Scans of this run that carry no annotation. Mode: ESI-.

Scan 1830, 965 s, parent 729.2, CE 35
strong (>30%): 385.2 386.1 446.6 448.2 508.2 709.4 710.4
medium (5-30%): 415.2 712.0

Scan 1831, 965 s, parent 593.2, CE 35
strong (>30%): 251.1 341.0 503.2
medium (5-30%): 221.1 323.1 424.9
weak (<5%): 179.0

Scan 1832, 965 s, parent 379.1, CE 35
strong (>30%): 341.2
medium (5-30%): 160.9 217.1 342.2 343.3

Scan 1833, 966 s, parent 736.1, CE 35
strong (>30%): 454.2 574.1 676.2
medium (5-30%): 394.2 412.1 556.1

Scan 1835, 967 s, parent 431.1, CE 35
strong (>30%): 341.1
medium (5-30%): 161.0

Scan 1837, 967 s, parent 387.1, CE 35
strong (>30%): 341.1

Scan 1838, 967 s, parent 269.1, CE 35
strong (>30%): 89.0 179.0
medium (5-30%): 161.1
weak (<5%): 119.0

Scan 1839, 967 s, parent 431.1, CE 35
strong (>30%): 341.2
medium (5-30%): 342.1

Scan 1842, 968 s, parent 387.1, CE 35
strong (>30%): 341.1

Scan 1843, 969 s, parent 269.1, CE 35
strong (>30%): 89.0 178.9
weak (<5%): 161.0

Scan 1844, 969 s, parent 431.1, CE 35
strong (>30%): 341.2
medium (5-30%): 342.2

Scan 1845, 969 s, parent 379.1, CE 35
strong (>30%): 341.2
medium (5-30%): 217.1 342.1 343.2
weak (<5%): 161.1 179.0

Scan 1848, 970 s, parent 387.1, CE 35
strong (>30%): 341.1

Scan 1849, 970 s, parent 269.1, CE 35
strong (>30%): 89.0 179.0
medium (5-30%): 161.0

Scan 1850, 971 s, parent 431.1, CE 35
strong (>30%): 341.1

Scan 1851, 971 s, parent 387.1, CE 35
strong (>30%): 342.1
medium (5-30%): 341.3

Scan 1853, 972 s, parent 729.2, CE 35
strong (>30%): 386.2 446.0
medium (5-30%): 341.0 385.5 387.3 447.0 475.3 547.4 549.1

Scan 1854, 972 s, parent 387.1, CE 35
strong (>30%): 342.2
medium (5-30%): 341.4

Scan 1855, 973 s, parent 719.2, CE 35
strong (>30%): 379.0
medium (5-30%): 341.4 439.1 593.0 631.2 707.6

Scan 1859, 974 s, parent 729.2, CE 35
strong (>30%): 385.2 639.1 708.1
medium (5-30%): 273.1 386.2 447.1 667.9 669.5 709.2 710.3
weak (<5%): 223.2

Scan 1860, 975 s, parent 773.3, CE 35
strong (>30%): 674.0 682.4
medium (5-30%): 478.8 610.1

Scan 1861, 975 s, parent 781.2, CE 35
strong (>30%): 527.2 720.4
medium (5-30%): 535.2

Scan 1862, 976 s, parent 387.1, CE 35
strong (>30%): 342.2
medium (5-30%): 341.3

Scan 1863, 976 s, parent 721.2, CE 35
strong (>30%): 341.6 379.2
medium (5-30%): 377.3 378.2 487.4 511.3 548.8 559.0

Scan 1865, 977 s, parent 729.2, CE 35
strong (>30%): 385.3 386.4 447.0 708.1
medium (5-30%): 302.6 387.0 506.7 566.8 630.0 639.9 668.3 709.0
weak (<5%): 577.3

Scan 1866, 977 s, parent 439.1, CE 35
strong (>30%): 259.0 277.1 341.2 421.1
medium (5-30%): 161.0 179.0 323.3 348.3 394.4
weak (<5%): 221.2 392.2 393.1 395.7

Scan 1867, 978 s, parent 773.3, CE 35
strong (>30%): 611.3 754.4 755.6
medium (5-30%): 683.2

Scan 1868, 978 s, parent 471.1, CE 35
strong (>30%): 341.2
medium (5-30%): 179.0 387.2 425.0
weak (<5%): 161.0

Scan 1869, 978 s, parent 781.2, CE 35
strong (>30%): 538.7 600.4 652.4
medium (5-30%): 439.0 541.3 651.6 679.3

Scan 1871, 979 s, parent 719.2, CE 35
strong (>30%): 377.4
medium (5-30%): 341.4 375.7 394.2 583.3 629.3 658.3 673.0
weak (<5%): 622.3

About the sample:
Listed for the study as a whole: food metagenome, blank sample
Acquired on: LTQ-FT (Thermo Fisher Scientific)
Sample: organism: food metagenome; food: Lactic acid bacteria beverages
Data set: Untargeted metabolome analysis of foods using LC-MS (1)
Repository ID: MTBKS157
